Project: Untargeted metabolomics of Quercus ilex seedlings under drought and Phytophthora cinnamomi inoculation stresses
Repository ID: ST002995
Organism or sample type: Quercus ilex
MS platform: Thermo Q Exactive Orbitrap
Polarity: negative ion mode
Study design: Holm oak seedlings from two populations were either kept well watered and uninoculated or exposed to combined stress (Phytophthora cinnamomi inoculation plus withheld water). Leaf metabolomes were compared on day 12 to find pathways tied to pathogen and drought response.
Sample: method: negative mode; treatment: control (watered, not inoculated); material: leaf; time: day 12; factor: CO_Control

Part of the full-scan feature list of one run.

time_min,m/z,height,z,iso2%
0.03,89.024,1.1e6,-,-
0.03,112.980,8.7e5,-,-
0.03,112.990,2.3e6,-,-
0.04,117.929,2.2e6,-,-
0.06,235.926,9.0e6,-,-
0.08,78.959,6.2e6,-,-
0.08,309.879,1.6e6,-,-
0.09,144.923,1.4e6,-,-
0.09,239.903,1.3e6,-,-
0.11,145.931,1.7e6,1,-
0.14,89.024,1.0e6,-,-
0.16,241.892,6.8e6,-,-
0.16,78.959,6.5e6,-,-
0.16,207.931,6.2e6,-,-
0.19,78.959,6.1e6,-,-
0.23,144.923,1.4e6,-,-
0.24,78.959,6.4e6,-,-
0.24,117.929,2.2e6,-,-
0.26,142.975,2.2e6,-,-
0.26,153.019,2.5e6,-,-
0.26,98.974,8.2e5,-,-
0.29,232.944,1.7e6,-,-
0.29,89.024,1.2e6,-,-
0.29,154.928,1.1e6,-,-
0.29,198.936,3.2e6,1,-
0.29,117.929,2.2e6,-,-
0.29,196.895,1.9e6,-,-
0.29,212.911,1.8e6,-,-
0.29,248.960,1.3e6,1,-
0.30,89.024,1.1e6,-,-
0.32,117.929,2.1e6,-,-
0.35,78.959,6.3e6,-,-
0.37,231.931,1.8e6,-,-
0.37,190.928,1.2e6,-,-
0.37,237.897,1.1e6,-,-
0.38,262.921,2.3e6,-,-
0.38,112.990,1.6e6,-,-
0.38,232.932,1.5e6,-,-
0.38,212.939,1.2e6,-,-
0.38,184.944,1.0e6,-,-
0.38,256.955,8.5e5,-,-
0.39,164.944,4.7e6,-,-
0.39,275.906,2.6e6,1,14
0.39,148.950,2.4e6,-,-
0.39,192.939,2.3e6,-,-
0.39,264.963,1.0e6,-,-
0.39,150.947,7.9e5,-,-
0.39,278.925,7.1e6,1,26
0.39,262.930,2.6e6,1,66
0.39,392.905,2.5e6,1,38
0.39,322.941,1.9e6,1,32
0.39,102.989,1.2e6,-,-
0.39,389.886,1.1e6,-,-
0.39,292.958,1.1e6,1,-
0.39,506.885,1.0e6,1,49
0.39,294.902,9.9e5,-,-
0.39,332.938,9.1e5,1,-
0.39,324.930,9.0e5,-,-
0.39,408.934,8.7e5,-,-
0.40,70.999,9.1e5,-,-
0.41,615.900,1.3e6,-,-
0.41,426.918,8.5e5,-,-
0.41,114.988,8.3e6,1,15
0.41,501.921,7.9e6,-,-
0.41,502.917,7.8e6,1,23
0.41,472.924,6.2e6,-,-
0.41,516.897,6.1e6,1,49
0.41,474.923,3.9e6,1,-
0.41,473.926,3.4e6,-,-
0.41,390.933,2.9e6,1,-
0.41,131.984,2.5e6,1,-
0.41,102.989,2.1e6,1,16
0.41,588.903,2.0e6,1,-
0.41,587.906,1.8e6,-,-
0.41,614.900,1.7e6,-,-
0.41,531.872,1.6e6,-,-
0.41,616.898,1.6e6,1,34
0.41,730.879,1.3e6,1,48
0.41,729.881,1.2e6,2,-
0.41,602.882,1.2e6,-,-
0.41,604.881,9.3e5,1,-
0.41,603.883,8.3e5,-,-
0.41,558.909,8.3e5,1,66
0.41,630.877,7.9e5,-,-
0.42,417.892,5.6e6,-,-
0.42,276.954,5.0e6,1,-
0.42,418.894,2.7e6,-,-
0.42,145.942,2.3e6,-,-
0.42,586.905,2.3e6,-,-
0.42,532.874,1.9e6,1,25
0.42,358.944,1.9e6,-,-
0.42,419.889,1.7e6,1,-
0.42,312.903,1.4e6,-,-
0.42,433.869,1.3e6,1,-
0.42,488.902,1.2e6,1,41
0.42,314.900,8.7e5,1,66
0.42,728.880,8.2e5,-,-
0.42,359.945,8.1e5,-,-
0.42,360.942,8.0e5,-,-
0.42,189.931,4.2e6,-,-
0.42,144.999,8.5e5,-,-
0.42,275.917,8.2e5,-,-
0.43,454.927,4.9e6,-,-
0.43,152.978,4.4e6,-,-
0.43,470.904,3.5e6,1,-
0.43,356.923,3.3e6,-,-
0.43,426.931,3.1e6,-,-
0.43,455.928,2.5e6,-,-
0.43,456.924,1.9e6,-,-
0.43,538.889,1.9e6,-,-
0.43,371.899,1.8e6,-,-
0.43,312.951,1.5e6,1,27
0.43,590.902,1.2e6,-,-
0.43,380.939,8.9e5,-,-
0.43,228.963,8.5e6,-,-
0.43,227.966,7.6e6,1,-
0.43,150.983,5.9e6,-,-
0.43,476.921,4.8e6,1,-
0.43,132.923,4.4e6,-,-
0.43,100.934,4.1e6,-,-
0.43,492.896,4.0e6,-,-
0.43,560.882,3.4e6,-,-
0.43,544.908,2.9e6,-,-
0.43,210.992,2.7e6,-,-
0.43,115.921,2.6e6,-,-
0.43,628.870,1.9e6,-,-
0.43,257.919,1.7e6,-,-
0.43,576.857,1.6e6,1,44
0.43,242.944,1.5e6,-,-
0.43,176.962,1.3e6,-,-
0.43,144.923,1.2e6,-,-
0.43,346.967,1.2e6,-,-
0.43,606.875,1.1e6,-,-
0.43,325.906,1.1e6,-,-
0.43,674.862,9.1e5,-,-
0.43,134.988,8.8e5,-,-
0.44,310.927,8.7e6,1,20
0.44,446.902,6.0e6,1,18
0.44,430.928,5.2e6,-,-
0.44,394.888,4.6e6,1,24
0.44,514.889,4.3e6,1,14
0.44,242.939,3.7e6,1,27
0.44,582.877,2.8e6,1,26
0.44,462.876,2.8e6,1,25
0.44,598.851,2.6e6,1,26
0.44,530.863,2.6e6,1,30
0.44,498.916,2.3e6,1,-
0.44,650.864,1.8e6,-,-
0.44,666.838,1.6e6,-,-
0.44,326.901,1.4e6,-,-
0.44,566.903,1.3e6,-,-
0.44,204.957,1.0e6,-,-
0.44,546.838,9.5e5,-,-
0.44,718.852,9.3e5,-,-
0.44,672.859,1.8e6,-,-
0.44,682.812,1.0e6,-,-
0.44,734.826,1.0e6,-,-
0.44,614.825,1.0e6,-,-
0.44,750.800,1.0e6,-,-
0.45,280.908,7.7e6,-,-
0.45,196.947,7.5e6,-,-
0.45,552.858,7.0e6,1,-
0.45,536.884,6.4e6,1,-
0.45,452.923,5.8e6,1,-
0.45,173.104,5.2e6,1,-
0.45,620.845,4.7e6,1,-
0.45,500.844,4.5e6,-,-
0.45,568.832,4.1e6,-,-
0.45,241.092,3.6e6,1,-
0.45,604.871,3.5e6,-,-
0.45,432.857,3.5e6,-,-
0.45,636.819,3.4e6,1,-
0.45,232.987,3.3e6,-,-
0.45,688.832,3.1e6,1,-
0.45,520.910,2.8e6,-,-
0.45,364.869,2.7e6,-,-
0.45,704.806,2.6e6,-,-
0.45,772.794,2.2e6,-,-
0.45,300.974,2.1e6,-,-
0.45,756.820,1.8e6,-,-
0.45,164.999,1.7e6,-,-
0.45,720.781,1.6e6,-,-
0.45,309.079,1.5e6,-,-
0.45,584.806,1.5e6,-,-
0.45,588.897,1.4e6,-,-
0.45,788.768,1.3e6,-,-
0.45,282.906,1.1e6,-,-
0.45,740.846,1.1e6,-,-
0.45,368.961,1.1e6,-,-
0.45,296.882,1.0e6,-,-
0.45,570.830,8.9e5,-,-
0.45,212.921,8.7e5,-,-
0.45,377.066,8.6e5,-,-
0.45,325.053,8.4e5,-,-
0.45,393.040,8.3e5,-,-
0.45,84.991,8.0e5,-,-
0.46,186.929,4.3e6,-,-
0.46,254.917,3.5e6,-,-
0.46,270.891,2.7e6,-,-
0.46,232.944,2.4e6,-,-
0.46,254.926,1.9e6,-,-
0.46,154.062,1.4e6,-,-
0.46,101.024,5.6e6,-,-
0.46,104.954,4.7e6,-,-
0.46,145.062,4.3e6,-,-
0.46,154.919,4.3e6,-,-
0.46,131.046,4.2e6,-,-
0.46,269.088,1.2e6,-,-
0.47,305.064,9.2e6,-,-
0.47,116.928,3.6e6,-,-
0.47,307.061,3.1e6,-,-
0.47,150.886,3.0e6,-,-
0.47,152.883,2.9e6,-,-
0.47,176.900,2.1e6,-,-
0.47,289.923,1.8e6,-,-
0.47,87.008,7.5e6,-,-
0.47,108.902,5.5e6,-,-
0.47,325.899,4.6e6,-,-
0.47,110.899,4.5e6,-,-
0.47,156.925,4.1e6,-,-
0.47,323.902,4.1e6,-,-
0.47,78.959,4.0e6,-,-
0.47,419.049,3.2e6,-,-
0.47,287.926,3.1e6,-,-
0.47,204.005,2.8e6,-,-
0.47,170.902,2.4e6,-,-
0.47,128.035,2.3e6,-,-
0.47,339.897,2.1e6,-,-
0.47,247.059,2.1e6,-,-
0.47,132.946,1.8e6,-,-
0.47,102.056,1.7e6,-,-
0.47,180.921,1.7e6,-,-
0.47,341.894,1.4e6,-,-
0.47,334.991,1.3e6,-,-
0.47,82.972,1.2e6,-,-
0.47,206.001,9.6e5,-,-
0.47,266.004,8.6e5,-,-
0.48,351.110,9.6e6,-,-
0.48,187.038,7.7e6,-,-
0.48,331.088,5.7e6,-,-
0.48,317.054,4.9e6,-,-
0.48,181.072,4.1e6,-,-
0.48,261.038,3.6e6,-,-
0.48,80.975,3.3e6,-,-
0.48,435.044,3.2e6,-,-
0.48,335.115,2.5e6,-,-
0.48,289.905,2.4e6,-,-
0.48,253.056,2.3e6,-,-
0.48,243.027,2.0e6,-,-
0.48,303.920,1.9e6,-,-
0.48,421.046,1.9e6,-,-
0.48,152.996,1.6e6,-,-
0.48,333.077,1.5e6,-,-
0.48,168.048,1.3e6,-,-
0.48,259.022,1.3e6,-,-
0.48,73.029,1.2e6,-,-
0.48,305.918,1.1e6,-,-
0.48,216.531,9.3e5,-,-
0.48,439.086,8.2e6,-,-
0.48,197.022,7.8e6,-,-
0.48,307.043,6.3e6,-,-
0.48,143.035,5.9e6,-,-
0.48,71.014,5.9e6,-,-
0.48,351.087,5.7e6,-,-
0.48,213.017,5.5e6,-,-
0.48,124.991,5.2e6,-,-
0.48,271.049,4.7e6,-,-
0.48,381.084,4.6e6,-,-
0.48,387.114,4.5e6,-,-
0.48,273.038,4.0e6,-,-
0.48,218.067,3.5e6,-,-
0.48,331.080,3.4e6,-,-
0.48,189.035,3.2e6,-,-
0.48,283.049,3.1e6,-,-
0.48,491.161,2.9e6,-,-
0.48,263.017,2.8e6,-,-
0.48,507.156,2.7e6,-,-
0.48,471.135,2.3e6,-,-
0.48,437.041,2.1e6,-,-
0.48,253.929,1.9e6,-,-
0.48,185.022,1.9e6,-,-
0.48,179.019,1.8e6,-,-
0.48,359.119,1.7e6,-,-
0.48,539.138,1.7e6,-,-
0.48,325.114,1.5e6,-,-
0.48,278.981,1.4e6,-,-
0.48,259.808,1.4e6,-,-
0.48,259.013,1.4e6,-,-
0.48,283.067,9.6e5,-,-
0.48,291.902,9.2e5,-,-
0.48,261.028,9.0e5,-,-
0.49,327.093,9.4e6,-,-
0.49,119.035,8.7e6,-,-
0.49,242.052,8.4e6,-,-
0.49,439.075,8.1e6,-,-
0.49,395.100,7.7e6,-,-
0.49,147.030,5.9e6,-,-
0.49,409.078,5.2e6,-,-
0.49,138.971,4.3e6,-,-
0.49,349.072,4.1e6,-,-
0.49,226.057,4.0e6,-,-
0.49,335.029,3.6e6,-,-
0.49,297.082,3.1e6,-,-
0.49,307.034,2.9e6,-,-
0.49,393.083,2.6e6,-,-
0.49,158.046,1.7e6,-,-
0.49,579.177,1.7e6,-,-
0.49,477.146,1.7e6,-,-
0.49,563.182,1.6e6,-,-
0.49,335.038,1.4e6,-,-
0.49,343.994,1.4e6,-,-
0.49,303.048,1.3e6,-,-
0.49,281.051,9.6e5,-,-
0.50,227.032,9.4e6,-,-
0.50,505.177,9.0e6,-,-
0.50,98.956,8.7e6,-,-
0.50,503.162,7.3e6,-,-
0.50,287.044,6.6e6,-,-
0.50,311.005,5.5e6,-,-
0.50,196.976,5.4e6,-,-
0.50,85.029,5.2e6,-,-
0.50,94.981,5.1e6,-,-
0.50,402.133,5.0e6,1,-
0.50,131.035,4.6e6,-,-
0.50,334.083,4.6e6,-,-
0.50,151.061,4.4e6,-,-
0.50,475.167,4.2e6,-,-
0.50,369.104,4.1e6,-,-
0.50,436.030,4.1e6,-,-
0.50,409.065,4.0e6,-,-
0.50,593.193,3.9e6,-,-
0.50,149.009,3.7e6,-,-
0.50,189.040,3.2e6,-,-
0.50,229.030,3.1e6,-,-
0.50,411.080,3.1e6,-,-
0.50,189.814,2.9e6,-,-
0.50,360.024,2.7e6,-,-
0.50,192.310,2.7e6,-,-
0.50,285.065,2.6e6,-,-
0.50,197.066,2.4e6,-,-
0.50,140.986,2.2e6,-,-
0.50,430.128,1.9e6,-,-
0.50,272.980,1.6e6,-,-
0.50,127.040,1.4e6,-,-
0.50,287.052,9.7e5,-,-
0.50,254.052,8.8e6,-,-
0.50,152.986,8.6e6,-,-
0.50,95.782,4.8e6,-,-
0.50,545.172,3.7e6,-,-
0.50,189.808,2.4e6,-,-
0.50,192.316,2.3e6,-,-
0.50,151.007,2.0e6,-,-
0.50,159.030,1.9e6,-,-
0.50,487.167,1.8e6,-,-
0.50,413.129,1.7e6,-,-
0.50,109.029,1.3e6,-,-
0.50,189.780,9.7e5,-,-
0.50,217.052,8.9e5,-,-
0.51,110.976,8.6e6,-,-
0.51,337.077,7.9e6,-,-
0.51,579.029,1.9e6,-,-
0.51,219.014,1.2e6,-,-
0.51,515.160,1.1e6,-,-
0.51,479.046,1.1e6,-,-
0.51,305.049,9.0e6,-,-
0.51,305.068,8.1e6,-,-
0.51,397.098,5.8e6,1,-
0.51,165.077,5.5e6,-,-
0.51,207.014,5.0e6,-,-
0.51,513.145,4.2e6,1,-
0.51,408.119,3.5e6,-,-
0.51,489.182,3.4e6,1,-
0.51,405.084,2.9e6,-,-
0.51,174.040,2.5e6,-,-
0.51,411.113,2.2e6,-,-
0.51,331.067,2.1e6,-,-
0.51,303.039,1.9e6,-,-
0.51,407.063,1.4e6,-,-
0.51,134.047,1.3e6,-,-
0.51,404.087,1.3e6,-,-
0.51,415.109,1.3e6,-,-
0.51,303.012,1.2e6,-,-
0.51,158.847,1.1e6,-,-
0.51,263.041,1.0e6,-,-
0.51,201.053,9.6e5,-,-
0.51,311.098,9.3e5,-,-
0.51,815.092,8.4e5,-,-
0.52,163.025,8.0e6,-,-
0.52,193.071,6.9e6,-,-
0.52,164.836,4.9e6,-,-
0.52,473.151,4.1e6,1,-
0.52,865.198,3.3e6,1,-
0.52,175.025,2.6e6,-,-
0.52,246.007,2.4e6,-,-
0.52,686.064,2.4e6,-,-
0.52,251.041,2.3e6,-,-
0.52,304.072,2.1e6,-,-
0.52,209.013,1.8e6,-,-
0.52,235.045,1.7e6,-,-
0.52,208.054,1.5e6,-,-
